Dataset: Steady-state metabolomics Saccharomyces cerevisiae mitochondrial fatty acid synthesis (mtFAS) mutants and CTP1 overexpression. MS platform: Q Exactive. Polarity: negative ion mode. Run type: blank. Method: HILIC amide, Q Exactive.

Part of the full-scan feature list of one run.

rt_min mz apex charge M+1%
2.19 186.042 3.2e6 - -
2.19 145.016 3.1e6 - -
2.19 174.042 2.9e6 - -
2.19 276.100 2.8e6 - -
2.19 227.069 2.8e6 - -
2.19 235.074 2.8e6 - -
2.19 173.066 2.5e6 - -
2.19 291.111 2.5e6 - -
2.19 209.058 2.4e6 - -
2.19 171.031 2.3e6 - -
2.19 226.085 2.3e6 - -
2.19 221.058 2.2e6 - -
2.19 168.032 2.1e6 - -
2.19 154.041 2.1e6 - -
2.19 189.042 2.1e6 - -
2.19 198.042 2.1e6 - -
2.19 183.031 2.1e6 - -
2.19 173.058 2.0e6 - -
2.19 136.015 2.0e6 - -
2.19 114.010 2.0e6 - -
2.19 129.034 2.0e6 - -
2.19 140.026 2.0e6 - -
2.19 224.058 1.9e6 - -
2.19 280.095 1.8e6 - -
2.19 134.040 1.8e6 - -
2.19 142.016 1.8e6 - -
2.19 216.053 1.7e6 - -
2.19 197.047 1.6e6 - -
2.19 169.040 1.6e6 - -
2.19 251.068 1.5e6 - -
2.19 174.031 1.5e6 - -
2.19 183.042 1.4e6 - -
2.19 185.058 1.4e6 - -
2.19 225.053 1.4e6 - -
2.19 261.089 1.4e6 - -
2.19 277.095 1.3e6 - -
2.19 224.069 1.3e6 - -
2.19 247.074 1.2e6 - -
2.19 318.122 1.2e6 - -
2.19 292.095 1.2e6 - -
2.19 132.034 1.1e6 - -
2.19 210.042 1.1e6 - -
2.19 161.011 9.9e5 - -
2.20 215.069 2.0e6 - -
2.20 160.015 1.3e6 - -
2.20 206.047 9.7e5 - -
2.21 82.041 5.2e6 - -
2.21 99.020 5.1e6 - -
2.21 123.020 3.2e6 - -
2.21 123.032 1.5e6 - -
2.21 108.034 1.4e6 - -
2.21 118.045 9.6e5 - -
2.22 132.021 4.5e6 - -
2.22 150.031 4.2e6 - -
2.22 145.039 1.8e6 - -
2.22 109.005 1.3e6 - -
2.22 204.053 1.3e6 - -
2.22 145.028 1.0e6 - -
2.22 143.108 9.9e5 - -
2.23 135.971 2.0e6 - -
2.23 134.047 1.1e6 - -
2.23 163.077 2.4e6 - -
2.23 82.030 4.2e6 - -
2.23 97.005 4.2e6 - -
2.23 101.000 2.7e6 - -
2.23 103.018 1.5e6 - -
2.23 118.045 1.4e6 - -
2.23 122.049 9.7e5 - -
2.24 107.038 6.2e6 - -
2.24 135.032 4.1e6 - -
2.24 121.028 3.6e6 - -
2.24 121.056 2.4e6 - -
2.24 106.005 1.7e6 - -
2.24 120.044 1.3e6 - -
2.24 148.015 1.2e6 - -
2.24 132.032 1.1e6 - -
2.24 106.078 1.0e6 - -
2.24 125.000 9.9e5 - -
2.24 257.079 1.3e6 - -
2.25 185.066 1.3e6 - -
2.26 135.945 1.7e6 - -
2.26 121.056 2.2e6 - -
2.26 130.029 2.0e6 - -
2.26 103.018 1.9e6 - -
2.26 92.029 1.6e6 - -
2.26 120.061 1.4e6 - -
2.26 214.085 1.3e6 - -
2.26 169.040 1.1e6 - -
2.27 141.021 6.6e6 - -
2.27 82.030 4.1e6 - -
2.27 124.015 3.2e6 - -
2.27 102.010 3.1e6 - -
2.27 133.016 2.6e6 - -
2.27 77.014 2.5e6 - -
2.27 122.056 2.4e6 - -
2.27 214.093 1.7e6 - -
2.27 114.010 1.6e6 - -
2.27 180.032 1.4e6 - -
2.27 94.005 1.4e6 - -
2.27 157.016 1.1e6 - -
